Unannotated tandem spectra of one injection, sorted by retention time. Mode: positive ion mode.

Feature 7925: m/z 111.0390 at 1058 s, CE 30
97.010:13%
88.005:100%
78.999:23%

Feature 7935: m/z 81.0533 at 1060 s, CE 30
81.053:100%
79.054:3%
79.018:3%
70.013:4%
56.965:77%
54.034:17%

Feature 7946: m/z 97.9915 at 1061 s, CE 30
87.004:21%
81.071:100%
79.054:19%
77.999:17%
56.965:70%
56.942:31%

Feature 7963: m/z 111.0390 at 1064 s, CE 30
97.010:17%
88.005:100%
78.999:17%

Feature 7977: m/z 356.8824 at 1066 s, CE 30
331.024:3%
254.831:3%
107.967:100%

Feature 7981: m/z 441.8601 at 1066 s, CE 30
357.148:6%
130.027:4%
107.967:100%
77.912:4%
52.019:4%

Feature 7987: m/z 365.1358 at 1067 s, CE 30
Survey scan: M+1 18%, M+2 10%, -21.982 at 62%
365.136:100%
255.230:3%
107.967:6%
60.896:3%

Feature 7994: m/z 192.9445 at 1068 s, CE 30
175.148:8%
137.096:14%
135.117:4%
119.085:3%
109.101:4%
107.967:100%
95.086:4%
81.071:3%

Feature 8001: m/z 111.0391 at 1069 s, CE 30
97.010:15%
88.005:100%
78.999:19%

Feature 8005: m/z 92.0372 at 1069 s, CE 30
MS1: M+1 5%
92.037:25%
89.002:38%
79.997:8%
65.026:9%
52.019:100%

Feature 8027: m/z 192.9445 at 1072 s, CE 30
175.149:6%
137.096:14%
135.117:4%
107.967:100%

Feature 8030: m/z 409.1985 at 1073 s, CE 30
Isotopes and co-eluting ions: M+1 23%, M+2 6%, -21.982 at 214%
409.198:100%
210.937:5%
117.128:2%
107.967:8%
56.912:3%

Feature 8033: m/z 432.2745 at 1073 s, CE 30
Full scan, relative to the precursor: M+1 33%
335.924:32%
233.135:26%
213.098:35%
197.080:62%
119.086:39%
107.967:100%
65.954:29%
53.015:32%

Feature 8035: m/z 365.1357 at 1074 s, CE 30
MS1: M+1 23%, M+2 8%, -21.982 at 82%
365.136:100%
351.790:8%
209.876:8%
119.838:7%
107.967:16%
63.091:7%
62.913:7%

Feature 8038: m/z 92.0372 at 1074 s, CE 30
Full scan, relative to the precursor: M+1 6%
92.037:15%
90.001:10%
89.002:60%
79.997:8%
65.026:9%
59.930:7%
52.019:100%

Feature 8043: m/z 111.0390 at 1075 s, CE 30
97.010:14%
88.005:100%
78.999:19%

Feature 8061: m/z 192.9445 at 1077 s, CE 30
175.148:5%
137.096:12%
135.117:4%
109.101:4%
107.967:100%
95.086:3%
93.070:3%

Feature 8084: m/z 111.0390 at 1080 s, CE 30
97.010:15%
88.005:100%
78.999:20%

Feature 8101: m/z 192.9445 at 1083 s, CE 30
175.148:6%
137.096:13%
135.117:4%
109.101:4%
107.967:100%
95.086:4%

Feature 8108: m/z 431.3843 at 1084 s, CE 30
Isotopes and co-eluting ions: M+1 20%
321.729:36%
255.732:41%
227.284:32%
198.189:47%
191.778:33%
167.070:46%
154.132:35%
107.967:100%
54.912:31%

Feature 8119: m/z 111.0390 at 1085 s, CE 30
97.010:17%
88.005:100%
78.999:20%

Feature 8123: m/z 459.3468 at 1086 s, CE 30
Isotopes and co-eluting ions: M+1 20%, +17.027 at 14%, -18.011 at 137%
374.228:30%
310.825:28%
121.100:26%
107.967:100%
61.034:23%

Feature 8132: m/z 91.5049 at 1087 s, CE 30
89.002:100%
82.986:7%
79.997:19%
75.901:8%
60.017:7%
59.931:12%
52.019:87%

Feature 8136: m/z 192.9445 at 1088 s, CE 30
175.148:5%
137.096:10%
135.117:4%
109.101:4%
107.967:100%

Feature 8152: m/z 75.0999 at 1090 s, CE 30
75.100:100%
72.028:3%

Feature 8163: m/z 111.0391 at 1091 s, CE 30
97.010:15%
88.005:100%
78.999:18%

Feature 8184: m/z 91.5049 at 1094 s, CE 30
89.002:100%
79.997:16%
65.026:8%
59.930:12%
52.019:86%

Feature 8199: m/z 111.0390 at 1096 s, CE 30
97.010:13%
88.005:100%
78.999:20%

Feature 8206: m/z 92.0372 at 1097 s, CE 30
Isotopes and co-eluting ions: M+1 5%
92.037:19%
90.001:8%
89.002:71%
79.997:12%
65.026:10%
59.931:15%
52.019:100%

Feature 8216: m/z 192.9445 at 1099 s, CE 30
175.148:4%
137.096:8%
109.101:4%
107.967:100%

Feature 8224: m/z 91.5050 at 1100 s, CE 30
89.002:100%
79.997:23%
65.026:12%
59.930:9%
52.019:93%
50.036:6%

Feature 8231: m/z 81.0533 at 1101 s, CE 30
81.053:100%
79.054:2%
56.965:56%
54.034:22%

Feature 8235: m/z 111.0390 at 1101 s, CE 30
97.010:17%
88.005:100%
78.999:21%

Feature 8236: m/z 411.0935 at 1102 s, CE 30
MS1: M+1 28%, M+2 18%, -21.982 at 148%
411.094:100%
278.881:1%
232.174:1%
209.233:1%
107.967:1%

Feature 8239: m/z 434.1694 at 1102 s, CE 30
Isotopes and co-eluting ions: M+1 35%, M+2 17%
264.010:37%
227.424:39%
212.374:38%
186.472:39%
153.114:44%
107.967:100%
104.245:37%
78.507:32%
54.096:35%

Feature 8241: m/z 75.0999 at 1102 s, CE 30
75.100:100%
57.053:2%
54.329:2%
54.312:2%

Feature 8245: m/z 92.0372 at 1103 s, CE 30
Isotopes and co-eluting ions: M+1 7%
92.037:14%
89.002:42%
79.997:5%
65.026:8%
59.930:8%
52.019:100%

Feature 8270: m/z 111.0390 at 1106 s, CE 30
97.010:15%
88.005:100%
78.999:23%

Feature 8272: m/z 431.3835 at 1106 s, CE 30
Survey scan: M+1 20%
406.822:9%
367.680:10%
312.298:100%
311.295:29%
239.286:10%
167.071:18%
116.873:9%
107.967:43%
90.094:11%

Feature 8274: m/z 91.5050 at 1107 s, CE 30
89.002:100%
88.004:11%
81.015:5%
79.997:15%
59.930:6%
52.019:69%

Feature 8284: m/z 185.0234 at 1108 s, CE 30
162.007:4%
161.970:16%
143.997:4%
143.959:8%
140.996:3%
139.988:6%
117.980:100%
116.972:18%
99.969:10%
84.960:12%

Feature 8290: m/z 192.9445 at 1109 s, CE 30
175.149:4%
137.096:11%
135.117:4%
133.101:3%
107.967:100%

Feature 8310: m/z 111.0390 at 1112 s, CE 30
97.010:12%
88.005:100%
78.999:20%

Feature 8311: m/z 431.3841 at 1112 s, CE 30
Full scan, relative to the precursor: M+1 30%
320.887:32%
312.297:31%
209.937:63%
167.070:62%
142.141:27%
110.085:27%
107.967:100%
81.070:39%
57.070:28%

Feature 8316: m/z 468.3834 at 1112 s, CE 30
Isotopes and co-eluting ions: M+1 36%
468.385:100%
327.290:11%
283.175:7%
244.134:8%
214.164:8%
139.877:6%
120.134:5%
107.967:7%
89.060:6%

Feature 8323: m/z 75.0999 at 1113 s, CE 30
75.100:100%
72.764:1%
57.053:2%
52.228:1%
50.882:1%

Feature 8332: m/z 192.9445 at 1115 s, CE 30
137.096:12%
135.116:3%
109.101:4%
107.967:100%
95.086:4%

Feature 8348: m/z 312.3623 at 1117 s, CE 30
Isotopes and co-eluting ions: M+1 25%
312.362:100%
277.719:3%
212.254:4%
107.967:14%
86.938:3%
67.080:3%
63.975:2%

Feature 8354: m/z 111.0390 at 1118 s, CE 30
97.010:15%
88.005:100%
78.999:19%

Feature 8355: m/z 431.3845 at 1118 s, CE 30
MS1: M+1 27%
364.354:27%
281.921:27%
226.156:26%
107.967:100%
81.071:35%
57.070:24%
50.925:22%

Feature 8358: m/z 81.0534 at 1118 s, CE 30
81.053:100%
79.054:2%
79.018:2%
70.013:3%
56.965:58%
54.042:2%
54.034:14%

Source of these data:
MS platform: Thermo Q Exactive Orbitrap
Run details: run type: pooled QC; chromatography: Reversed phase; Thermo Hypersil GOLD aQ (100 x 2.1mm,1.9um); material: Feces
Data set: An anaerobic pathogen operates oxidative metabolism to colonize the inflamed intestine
